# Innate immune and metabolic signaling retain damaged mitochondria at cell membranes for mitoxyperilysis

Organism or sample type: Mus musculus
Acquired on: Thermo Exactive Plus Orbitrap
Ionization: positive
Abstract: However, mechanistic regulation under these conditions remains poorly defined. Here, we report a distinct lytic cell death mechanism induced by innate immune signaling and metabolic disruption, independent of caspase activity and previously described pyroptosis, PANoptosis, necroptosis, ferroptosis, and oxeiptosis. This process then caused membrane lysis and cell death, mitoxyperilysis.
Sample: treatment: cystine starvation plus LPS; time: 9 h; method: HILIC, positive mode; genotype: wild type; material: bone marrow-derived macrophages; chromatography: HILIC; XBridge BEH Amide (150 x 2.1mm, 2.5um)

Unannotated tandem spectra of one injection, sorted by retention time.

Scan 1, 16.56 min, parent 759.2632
-----
> 283.0691 ... 100
> 261.0872 ... 8
-----

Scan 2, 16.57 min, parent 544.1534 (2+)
-----
> 285.0638 ... 3
> 284.0724 ... 73
> 283.0692 ... 100
-----

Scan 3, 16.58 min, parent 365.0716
-----
> 283.0691 ... 100
-----

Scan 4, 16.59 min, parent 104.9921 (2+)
-----
> 104.9922 ... 100
> 70.6712 ... 88
> 66.3765 ... 80
> 64.9567 ... 87
> 58.8739 ... 74
> 53.7578 ... 73
> 51.3062 ... 72
-----

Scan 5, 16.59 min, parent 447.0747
-----
> 283.0692 ... 100
-----

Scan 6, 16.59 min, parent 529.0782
-----
> 283.0692 ... 100
-----

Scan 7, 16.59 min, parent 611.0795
-----
> 283.0691 ... 100
-----

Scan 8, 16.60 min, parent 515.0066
-----
> 268.9977 ... 4
> 186.9951 ... 64
> 104.9922 ... 100
-----

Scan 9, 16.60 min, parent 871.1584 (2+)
-----
> 565.1312 ... 15
> 543.1501 ... 48
> 365.0720 ... 2
> 283.0690 ... 100
-----

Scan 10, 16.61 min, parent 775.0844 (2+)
-----
> 387.0538 ... 5
> 365.0719 ... 8
> 283.0690 ... 100
-----

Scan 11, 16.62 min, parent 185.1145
-----
> 185.1147 ... 100
> 182.1432 ... 1
> 181.0149 ... 1
> 99.9422 ... 1
> 58.0016 ... 1
> 51.9007 ... 1
-----

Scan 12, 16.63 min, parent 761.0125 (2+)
-----
> 268.9977 ... 40
> 186.9951 ... 100
> 104.9922 ... 58
-----

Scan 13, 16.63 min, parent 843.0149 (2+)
-----
> 268.9977 ... 66
> 186.9951 ... 100
> 104.9921 ... 46
-----

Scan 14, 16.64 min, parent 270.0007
-----
> 105.9956 ... 47
> 104.9922 ... 100
-----

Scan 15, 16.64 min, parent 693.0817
-----
> 387.0539 ... 2
> 283.0692 ... 100
-----

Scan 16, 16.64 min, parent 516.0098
-----
> 268.9979 ... 2
> 187.9986 ... 27
> 186.9952 ... 52
> 105.9955 ... 20
> 104.9922 ... 100
-----

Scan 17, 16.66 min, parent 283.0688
-----
> 283.0692 ... 100
> 239.0432 ... 1
> 152.9592 ... 1
> 119.0081 ... 1
> 104.9922 ... 1
-----

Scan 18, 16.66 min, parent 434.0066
-----
> 187.9986 ... 10
> 186.9952 ... 16
> 105.9955 ... 24
> 104.9922 ... 100
-----

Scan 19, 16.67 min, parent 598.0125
-----
> 270.0012 ... 5
> 268.9978 ... 8
> 187.9986 ... 30
> 186.9952 ... 77
> 105.9955 ... 17
> 104.9922 ... 100
-----

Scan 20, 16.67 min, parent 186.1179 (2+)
-----
> 204.6198 ... 1
> 186.1180 ... 100
> 184.0379 ... 1
> 166.9252 ... 1
> 138.1296 ... 1
> 132.0250 ... 1
> 117.8650 ... 1
> 114.3310 ... 1
> 109.6766 ... 1
> 95.2221 ... 1
> 91.6202 ... 3
> 82.4972 ... 1
> 81.4942 ... 1
> 78.4830 ... 1
-----

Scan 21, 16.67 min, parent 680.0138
-----
> 270.0012 ... 15
> 268.9977 ... 25
> 187.9985 ... 31
> 186.9952 ... 100
> 105.9955 ... 9
> 104.9922 ... 69
-----

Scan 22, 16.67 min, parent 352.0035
-----
> 187.9986 ... 7
> 186.9952 ... 8
> 105.9955 ... 32
> 104.9922 ... 100
-----

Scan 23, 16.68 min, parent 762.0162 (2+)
-----
> 270.0012 ... 15
> 268.9977 ... 37
> 187.9985 ... 26
> 186.9952 ... 100
> 105.9955 ... 7
> 104.9922 ... 67
-----

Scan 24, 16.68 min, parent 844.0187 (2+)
-----
> 433.0036 ... 2
> 351.0005 ... 2
> 270.0011 ... 35
> 268.9977 ... 100
> 187.9985 ... 15
> 186.9951 ... 73
-----

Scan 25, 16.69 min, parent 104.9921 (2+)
-----
> 115.9304 ... 91
> 91.4528 ... 100
> 85.9300 ... 83
> 75.2687 ... 83
> 69.0378 ... 79
> 65.2664 ... 95
> 62.8271 ... 72
> 55.4150 ... 84
> 53.5711 ... 71
> 51.1655 ... 72
-----

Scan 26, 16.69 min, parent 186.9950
-----
> 104.9922 ... 100
-----

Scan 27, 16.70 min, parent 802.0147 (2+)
-----
> 433.0038 ... 6
> 351.0006 ... 3
> 270.0012 ... 3
> 268.9977 ... 100
> 186.9952 ... 69
-----

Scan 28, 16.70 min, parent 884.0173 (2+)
-----
> 433.0038 ... 9
> 351.0006 ... 4
> 270.0011 ... 3
> 268.9977 ... 100
> 186.9952 ... 55
-----

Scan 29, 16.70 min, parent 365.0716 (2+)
-----
> 283.0693 ... 100
-----

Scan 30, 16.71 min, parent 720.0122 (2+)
-----
> 433.0040 ... 3
> 351.0007 ... 2
> 270.0012 ... 3
> 268.9978 ... 100
> 187.9985 ... 2
> 186.9952 ... 99
> 104.9922 ... 58
-----
